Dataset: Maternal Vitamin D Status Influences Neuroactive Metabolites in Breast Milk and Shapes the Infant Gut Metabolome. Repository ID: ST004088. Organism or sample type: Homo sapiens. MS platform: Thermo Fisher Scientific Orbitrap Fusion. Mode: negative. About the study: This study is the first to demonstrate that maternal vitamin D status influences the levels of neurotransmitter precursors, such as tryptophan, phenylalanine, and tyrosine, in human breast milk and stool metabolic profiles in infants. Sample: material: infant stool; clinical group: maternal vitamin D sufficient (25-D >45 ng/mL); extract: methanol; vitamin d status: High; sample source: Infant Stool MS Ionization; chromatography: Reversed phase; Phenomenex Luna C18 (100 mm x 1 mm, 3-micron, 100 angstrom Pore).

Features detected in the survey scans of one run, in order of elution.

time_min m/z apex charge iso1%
0.05 480.7938 9.5e4 - -
0.05 408.7884 8.6e4 - -
0.05 628.7192 7.1e4 1 19
0.05 481.7924 5.2e4 - -
0.05 262.8584 2.7e4 - -
0.05 486.7851 2.4e4 - -
0.05 292.8689 2.4e4 - -
0.05 306.8684 2.0e4 - -
0.05 552.7238 4.1e4 - -
0.08 131.0713 4.8e4 - -
0.08 117.0192 5.7e4 - -
0.09 121.0294 3.7e4 - -
0.11 123.9464 7.1e4 - -
0.12 121.0294 3.6e4 - -
0.13 117.0192 6.1e4 - -
0.13 131.0713 4.4e4 - -
0.14 144.0666 6.6e4 - -
0.14 337.8611 3.8e4 - -
0.14 145.0506 3.6e4 - -
0.16 192.9288 3.0e4 - -
0.17 123.9464 6.9e4 - -
0.17 144.0666 6.4e4 - -
0.17 112.9855 4.3e4 - -
0.20 123.9464 6.5e4 - -
0.20 129.0557 8.2e4 - -
0.20 337.8615 4.2e4 - -
0.20 145.0506 3.7e4 - -
0.21 131.0713 4.9e4 - -
0.23 116.9284 3.8e4 - -
0.26 121.0294 3.6e4 - -
0.29 337.8613 3.3e4 - -
0.29 131.0713 4.5e4 - -
0.29 192.9288 4.1e4 - -
0.30 202.0844 2.0e4 - -
0.31 158.0823 1.4e5 - -
0.31 145.0506 3.5e4 - -
0.32 337.8615 3.2e4 - -
0.32 145.9308 7.0e4 - -
0.32 121.0294 3.6e4 - -
0.33 123.9464 5.8e4 - -
0.34 131.0713 4.6e4 - -
0.35 117.0193 6.3e4 - -
0.36 145.0506 3.4e4 - -
0.38 129.0557 8.1e4 - -
0.38 121.0294 3.7e4 - -
0.38 337.8617 2.9e4 - -
0.38 202.0715 2.5e4 - -
0.39 144.0666 7.0e4 - -
0.41 144.0666 6.1e4 - -
0.42 192.9288 4.7e4 - -
0.44 117.0192 5.7e4 - -
0.45 123.9464 5.8e4 - -
0.46 145.0506 3.5e4 - -
0.46 117.9286 2.7e4 - -
0.48 207.9311 9.5e4 - -
0.48 337.8618 2.5e4 - -
0.49 192.9288 4.2e4 - -
0.50 189.9316 3.1e4 1 15
0.51 145.9308 9.1e4 - -
0.52 117.0192 5.7e4 - -
0.52 337.8617 2.2e4 - -
0.53 102.9487 6.9e4 - -
0.53 121.0294 3.8e4 - -
0.54 202.0709 2.2e4 - -
0.55 145.0506 3.6e4 - -
0.55 144.0666 6.3e4 - -
0.55 131.0713 5.2e4 - -
0.57 146.9234 3.1e4 - -
0.57 337.8610 2.1e4 - -
0.58 189.9316 2.8e4 1 16
0.58 207.9311 9.7e4 - -
0.58 129.0557 7.7e4 - -
0.58 455.7866 2.8e4 - -
0.59 123.9464 5.3e4 - -
0.61 117.0192 6.1e4 - -
0.61 121.0294 3.8e4 - -
0.64 145.9308 9.9e4 - -
0.64 144.0666 6.0e4 - -
0.64 102.9487 5.9e4 - -
0.64 117.9286 3.8e4 - -
0.65 192.9288 4.1e4 - -
0.66 169.9927 2.1e4 - -
0.70 145.9308 1.2e5 - -
0.70 290.8537 3.2e4 - -
0.70 144.0666 6.9e4 - -
0.71 146.9234 3.1e4 - -
0.72 117.9286 4.1e4 - -
0.72 121.0294 3.9e4 - -
0.74 158.0823 1.3e5 - -
0.74 102.9487 5.6e4 - -
0.76 129.0557 7.8e4 - -
0.76 123.9464 4.2e4 - -
0.77 131.0713 5.1e4 - -
0.77 192.9288 3.8e4 - -
0.78 202.0852 2.1e4 - -
0.79 117.9286 4.9e4 - -
0.83 121.0294 3.9e4 - -
0.84 145.0506 3.7e4 1 7
0.87 144.0666 6.0e4 - -
0.87 117.0192 6.4e4 - -
0.90 144.0666 6.3e4 - -
0.90 131.0713 4.7e4 - -
0.90 102.9487 4.1e4 - -
0.91 114.9340 2.6e4 - -
0.92 129.0557 7.7e4 - -
0.98 498.7840 8.7e4 1 14
0.98 102.9487 3.7e4 - -
0.99 121.0294 3.7e4 1 13
0.99 123.9464 3.8e4 - -
1.00 112.9855 4.2e4 - -
1.00 145.0506 3.6e4 - -
1.00 114.9340 2.9e4 - -
1.02 202.0716 2.2e4 - -
1.02 192.9288 3.9e4 - -
1.02 407.7810 2.6e4 - -
1.02 306.8590 2.0e4 - -
1.06 144.0666 6.3e4 - -
1.09 129.0557 8.1e4 - -
1.10 239.9030 2.5e4 - -
1.12 202.0715 2.1e4 - -
1.13 131.0713 4.6e4 - -
1.15 192.9288 3.7e4 - -
1.15 145.0506 3.6e4 1 10
1.15 162.9824 3.0e4 - -
1.15 121.0294 4.0e4 - -
1.16 123.9464 3.7e4 - -
1.17 117.0192 6.0e4 - -
1.20 192.9293 3.2e4 - -
1.20 189.9316 2.0e4 - -
1.21 121.0294 3.6e4 - -
1.23 145.0506 3.5e4 1 9
1.24 236.9295 5.7e4 - -
1.24 121.0294 3.9e4 - -
1.25 117.9286 8.2e4 - -
1.25 123.9464 3.7e4 - -
1.25 102.9487 3.2e4 - -
1.26 225.8973 3.4e4 - -
1.27 145.0506 3.2e4 - -
1.28 112.9855 4.2e4 - -
1.29 102.9487 2.8e4 - -
1.29 162.8935 2.4e4 - -
1.29 146.9233 3.2e4 - -
1.32 350.8579 4.4e4 1 7
1.33 309.8562 6.6e4 - -
1.33 121.0294 3.7e4 - -
1.34 236.9265 2.9e4 - -
1.35 101.9409 2.2e4 - -
1.36 146.9386 1.3e5 - -
1.36 117.0192 5.4e4 - -
1.36 500.7845 4.6e4 - -
1.36 145.0506 3.5e4 - -
1.39 145.0506 3.6e4 - -
1.39 158.0823 1.4e5 - -
1.39 131.0713 4.7e4 - -
1.39 121.0294 4.0e4 - -
1.39 146.9233 2.7e4 - -
1.39 237.9303 2.4e4 - -
1.40 469.7811 5.7e4 - -
1.42 233.9308 8.8e4 - -
1.42 131.0713 4.7e4 - -
1.42 102.9487 2.6e4 - -
1.43 117.9286 8.6e4 1 8
1.43 114.9340 3.7e4 - -
1.43 378.7781 3.1e4 - -
1.44 146.9233 2.4e4 - -
1.44 115.9206 2.1e4 - -
1.44 145.0506 3.6e4 - -
1.44 162.8934 2.5e4 - -
1.44 311.8517 2.5e4 - -
1.46 261.8510 1.1e5 - -
1.46 146.9233 2.4e4 - -
1.47 144.0666 5.9e4 - -
1.47 118.9268 2.2e4 - -
1.48 131.0713 4.6e4 - -
1.49 158.9785 5.6e4 - -
1.51 192.9288 3.0e4 - -
1.52 160.9761 4.3e4 - -
1.52 130.9835 3.8e4 - -
1.54 114.9340 3.4e4 - -
1.54 466.8339 6.1e4 1 22
1.54 144.0666 5.5e4 - -
1.54 121.0294 4.0e4 - -
1.54 145.0506 3.3e4 - -
1.55 421.8362 2.5e4 1 25
1.57 160.9761 1.2e5 - -
1.58 306.9089 4.4e4 - -
1.58 349.9061 3.8e4 - -
1.58 276.9068 3.7e4 - -
1.58 121.0294 3.6e4 - -
1.59 117.0192 5.1e4 - -
1.59 162.9824 2.8e4 - -
1.60 320.8861 2.2e4 - -
1.60 277.9036 4.4e4 1 13
1.60 405.8637 3.2e4 - -
1.60 321.9113 2.8e4 - -
1.60 308.9048 2.0e4 - -
1.61 365.8836 4.6e4 - -
1.61 418.8891 4.5e4 1 31
1.61 292.9456 2.0e4 - -
1.63 389.8862 1.2e5 1 33
